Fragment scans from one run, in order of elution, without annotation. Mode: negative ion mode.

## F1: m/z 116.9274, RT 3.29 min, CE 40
big peaks (> 20 %): [116.928 / 51.968 / 68.531]
mid-size peaks (5–20 %): [66.153 / 68.897]

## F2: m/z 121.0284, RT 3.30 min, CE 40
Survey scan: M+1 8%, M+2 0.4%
big peaks (> 20 %): [121.028]
mid-size peaks (5–20 %): [62.389 / 70.135 / 54.283]

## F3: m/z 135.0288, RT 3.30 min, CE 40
big peaks (> 20 %): [76.033 / 61.091 / 71.997]

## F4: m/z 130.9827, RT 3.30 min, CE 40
big peaks (> 20 %): [62.376 / 63.361 / 52.690 / 57.032]

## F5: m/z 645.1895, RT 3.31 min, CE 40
big peaks (> 20 %): [300.977 / 79.046 / 270.922 / 52.949]

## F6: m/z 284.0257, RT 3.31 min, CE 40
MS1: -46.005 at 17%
big peaks (> 20 %): [256.035 / 114.951 / 142.947 / 133.843]

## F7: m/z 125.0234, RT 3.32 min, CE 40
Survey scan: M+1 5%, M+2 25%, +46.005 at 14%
big peaks (> 20 %): [62.367 / 115.317 / 52.983 / 104.840]

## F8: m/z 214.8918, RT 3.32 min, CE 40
big peaks (> 20 %): [126.911 / 170.904 / 142.907 / 147.066 / 89.024 / 198.955 / 111.005]
mid-size peaks (5–20 %): [147.031]

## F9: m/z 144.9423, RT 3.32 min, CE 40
big peaks (> 20 %): [62.406 / 129.911 / 114.939 / 62.335]

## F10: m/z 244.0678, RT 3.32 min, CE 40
big peaks (> 20 %): [216.075 / 244.069 / 188.075 / 199.152 / 104.962 / 180.062]

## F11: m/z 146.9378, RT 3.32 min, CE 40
big peaks (> 20 %): [62.392 / 88.769 / 136.103 / 51.357 / 79.057 / 67.554 / 82.780 / 54.583]

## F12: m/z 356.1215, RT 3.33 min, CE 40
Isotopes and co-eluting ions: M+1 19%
big peaks (> 20 %): [215.246 / 89.024 / 300.982]
mid-size peaks (5–20 %): [332.865 / 302.091 / 304.804 / 88.118]

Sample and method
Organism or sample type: Triticum aestivum
Acquired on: Thermo Q Exactive HF-X Orbitrap
Method: negative polarity, C18
Strain: Zhengmai 7698
Material: grain
Extract: 80% methanol
This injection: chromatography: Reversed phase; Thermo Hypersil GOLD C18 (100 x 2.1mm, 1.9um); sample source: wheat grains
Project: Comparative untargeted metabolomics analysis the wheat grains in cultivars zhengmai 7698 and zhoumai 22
